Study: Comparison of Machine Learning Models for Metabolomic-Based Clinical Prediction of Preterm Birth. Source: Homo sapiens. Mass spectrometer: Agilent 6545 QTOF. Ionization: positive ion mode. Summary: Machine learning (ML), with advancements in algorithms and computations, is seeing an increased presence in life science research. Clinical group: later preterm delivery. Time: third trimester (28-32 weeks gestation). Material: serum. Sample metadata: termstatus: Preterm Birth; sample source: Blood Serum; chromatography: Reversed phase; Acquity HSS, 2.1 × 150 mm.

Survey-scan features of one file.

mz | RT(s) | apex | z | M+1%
196.096 | 77 | 1.1e3 | - | -
176.549 | 77 | 1.1e3 | - | -
103.053 | 77 | 9.1e2 | - | -
188.128 | 77 | 6.9e3 | - | -
247.078 | 77 | 2.4e3 | - | -
210.112 | 77 | 1.5e3 | - | -
316.135 | 77 | 1.1e3 | - | -
119.036 | 78 | 1.8e3 | - | -
139.074 | 78 | 1.6e3 | - | -
111.054 | 78 | 1.1e3 | - | -
290.120 | 78 | 8.3e2 | - | -
195.073 | 78 | 8.0e2 | - | -
89.070 | 78 | 3.7e3 | - | -
261.093 | 78 | 2.8e3 | - | -
162.017 | 78 | 1.7e3 | - | -
172.040 | 78 | 1.6e3 | - | -
214.068 | 78 | 5.9e3 | - | -
153.064 | 78 | 2.1e3 | - | -
185.041 | 78 | 1.6e3 | - | -
143.032 | 79 | 1.6e3 | - | -
193.973 | 79 | 1.1e3 | - | -
244.993 | 79 | 4.5e3 | - | -
141.066 | 79 | 8.7e2 | - | -
138.053 | 79 | 3.4e3 | - | -
104.070 | 79 | 1.0e3 | - | -
234.999 | 79 | 9.3e2 | - | -
242.138 | 80 | 1.0e3 | - | -
159.062 | 80 | 5.4e3 | - | -
337.040 | 80 | 3.5e3 | 1 | 9
357.006 | 80 | 8.4e2 | - | -
201.073 | 82 | 2.7e3 | - | -
87.099 | 83 | 5.4e3 | - | -
215.068 | 84 | 3.1e3 | - | -
184.058 | 84 | 2.2e3 | - | -
161.029 | 84 | 8.2e2 | - | -
213.036 | 84 | 3.8e3 | 1 | 10
259.024 | 84 | 1.2e3 | - | -
135.052 | 84 | 8.0e2 | - | -
94.065 | 84 | 1.6e3 | - | -
216.051 | 84 | 1.2e3 | - | -
186.037 | 84 | 1.0e3 | - | -
269.054 | 85 | 2.7e3 | 1 | 11
286.043 | 85 | 8.3e2 | - | -
112.530 | 86 | 2.2e3 | - | -
94.504 | 86 | 1.1e3 | - | -
81.009 | 86 | 1.0e3 | - | -
165.062 | 86 | 1.4e3 | - | -
244.079 | 88 | 2.6e3 | - | -
188.000 | 88 | 1.6e3 | - | -
102.012 | 88 | 8.3e2 | - | -
224.102 | 88 | 1.9e3 | - | -
117.054 | 89 | 1.4e3 | - | -
219.017 | 89 | 8.6e2 | - | -
154.030 | 89 | 3.2e3 | - | -
146.117 | 89 | 9.8e2 | - | -
224.128 | 90 | 1.8e3 | - | -
225.058 | 90 | 1.5e3 | - | -
143.118 | 90 | 2.0e3 | - | -
171.026 | 90 | 9.4e2 | - | -
162.997 | 91 | 1.6e3 | - | -
175.059 | 91 | 1.4e3 | - | -
208.058 | 91 | 1.3e3 | - | -
226.068 | 91 | 9.6e2 | - | -
196.058 | 91 | 8.0e2 | - | -
215.088 | 91 | 4.5e3 | - | -
137.045 | 91 | 4.4e3 | - | -
213.123 | 91 | 3.2e3 | - | -
249.028 | 91 | 2.1e3 | - | -
269.087 | 91 | 1.1e3 | - | -
186.073 | 91 | 1.2e3 | - | -
201.030 | 92 | 1.5e3 | - | -
327.190 | 92 | 2.2e3 | 1 | 19
176.029 | 92 | 1.3e3 | - | -
269.185 | 92 | 1.3e3 | - | -
179.048 | 92 | 9.3e2 | - | -
291.069 | 93 | 7.0e3 | - | -
316.135 | 93 | 4.5e3 | 1 | 13
228.122 | 93 | 8.6e2 | - | -
176.066 | 93 | 4.4e3 | - | -
250.104 | 93 | 3.8e3 | 1 | 13
154.083 | 93 | 2.6e3 | - | -
282.190 | 94 | 1.6e3 | - | -
134.107 | 94 | 4.2e3 | - | -
128.070 | 95 | 4.8e3 | 1 | 10
109.076 | 95 | 2.4e3 | - | -
365.140 | 95 | 3.0e3 | - | -
163.047 | 95 | 2.8e3 | - | -
108.042 | 95 | 6.3e3 | - | -
262.096 | 95 | 2.0e3 | 1 | 18
102.127 | 96 | 1.8e3 | - | -
148.096 | 96 | 9.9e2 | - | -
210.073 | 97 | 1.6e3 | - | -
242.099 | 97 | 2.6e3 | - | -
190.107 | 97 | 1.4e3 | - | -
258.095 | 97 | 1.2e3 | - | -
98.060 | 97 | 1.3e3 | - | -
183.085 | 98 | 1.5e3 | - | -
234.133 | 98 | 1.1e3 | - | -
260.112 | 98 | 1.4e3 | - | -
137.019 | 98 | 1.4e3 | - | -
289.149 | 98 | 8.7e2 | - | -
167.079 | 99 | 2.5e3 | - | -
155.118 | 99 | 2.1e3 | - | -
252.089 | 99 | 1.3e3 | - | -
144.112 | 99 | 8.8e2 | - | -
124.075 | 100 | 2.8e3 | 1 | 11
246.040 | 100 | 1.1e3 | - | -
241.068 | 100 | 3.8e3 | - | -
251.136 | 100 | 1.3e3 | - | -
66.004 | 101 | 2.4e3 | - | -
182.985 | 101 | 1.2e3 | - | -
203.088 | 101 | 2.3e3 | - | -
86.517 | 101 | 2.0e3 | - | -
203.052 | 102 | 3.7e3 | - | -
242.063 | 102 | 1.6e3 | - | -
185.041 | 102 | 1.3e3 | - | -
98.025 | 102 | 1.1e3 | - | -
88.076 | 103 | 2.5e3 | - | -
204.123 | 103 | 2.1e3 | - | -
211.057 | 103 | 1.1e3 | - | -
244.079 | 103 | 9.7e2 | - | -
153.065 | 103 | 5.9e3 | 1 | 8
146.117 | 103 | 1.8e3 | - | -
185.078 | 103 | 3.4e3 | 1 | 10
164.107 | 104 | 1.9e3 | - | -
96.044 | 104 | 1.1e3 | - | -
167.031 | 104 | 3.9e3 | - | -
184.058 | 104 | 3.5e3 | - | -
201.073 | 104 | 3.2e3 | - | -
165.063 | 104 | 1.8e3 | - | -
183.062 | 104 | 1.1e3 | - | -
88.932 | 104 | 1.1e3 | - | -
94.504 | 104 | 9.3e2 | - | -
318.151 | 104 | 2.9e3 | 1 | 11
240.083 | 104 | 1.4e3 | - | -
273.093 | 104 | 1.2e3 | - | -
179.079 | 104 | 1.0e3 | - | -
360.161 | 104 | 8.1e2 | - | -
175.059 | 105 | 6.4e3 | - | -
213.073 | 105 | 5.1e3 | - | -
226.143 | 105 | 1.1e3 | - | -
270.094 | 105 | 9.0e2 | - | -
162.036 | 105 | 4.2e3 | 2 | 10
170.078 | 105 | 2.0e3 | - | -
323.064 | 105 | 1.4e3 | - | -
245.062 | 105 | 1.1e3 | - | -
237.034 | 105 | 3.5e3 | - | -
166.047 | 105 | 1.1e3 | - | -
227.052 | 106 | 1.3e3 | - | -
135.101 | 106 | 9.4e2 | - | -
282.094 | 106 | 8.7e2 | - | -
210.988 | 106 | 8.6e2 | - | -
113.963 | 106 | 5.6e3 | - | -
72.937 | 106 | 2.3e3 | - | -
219.053 | 106 | 2.0e3 | - | -
190.107 | 106 | 1.4e3 | - | -
181.989 | 106 | 1.3e3 | - | -
107.541 | 106 | 1.1e3 | - | -
217.038 | 106 | 1.0e3 | - | -
133.051 | 107 | 4.5e3 | - | -
269.030 | 107 | 3.1e3 | 1 | 10
395.058 | 107 | 2.9e3 | - | -
275.047 | 107 | 2.9e3 | - | -
155.068 | 107 | 2.5e3 | - | -
109.023 | 107 | 1.8e3 | - | -
327.094 | 107 | 1.5e3 | 1 | 21
258.117 | 107 | 1.1e3 | - | -
281.053 | 107 | 1.0e3 | - | -
339.095 | 107 | 1.0e3 | - | -
158.087 | 107 | 9.8e2 | - | -
143.001 | 107 | 9.7e2 | - | -
351.095 | 107 | 9.3e2 | - | -
277.094 | 107 | 9.2e2 | - | -
131.001 | 107 | 6.5e3 | - | -
247.048 | 107 | 3.3e3 | 1 | 10
184.028 | 107 | 2.2e3 | - | -
193.997 | 107 | 2.1e3 | - | -
97.991 | 107 | 1.8e3 | - | -
253.066 | 107 | 9.7e2 | - | -
164.920 | 107 | 8.7e2 | - | -
166.017 | 107 | 2.8e3 | - | -
190.045 | 107 | 1.8e3 | 1 | 16
87.028 | 107 | 1.0e3 | - | -
216.125 | 107 | 8.3e2 | - | -
225.054 | 107 | 8.2e2 | - | -
361.077 | 108 | 2.9e3 | - | -
69.033 | 108 | 1.9e3 | - | -
293.053 | 108 | 1.8e3 | - | -
56.964 | 108 | 1.5e3 | - | -
225.121 | 109 | 8.8e2 | - | -
69.515 | 109 | 8.6e2 | - | -
299.107 | 109 | 2.5e3 | 1 | 14
89.059 | 109 | 1.8e3 | - | -
303.035 | 109 | 1.4e3 | - | -
233.099 | 109 | 1.2e3 | - | -
419.118 | 109 | 1.1e3 | - | -
293.089 | 110 | 7.0e3 | - | -
236.051 | 110 | 1.5e3 | - | -
189.051 | 110 | 3.1e3 | - | -
168.122 | 110 | 2.3e3 | - | -
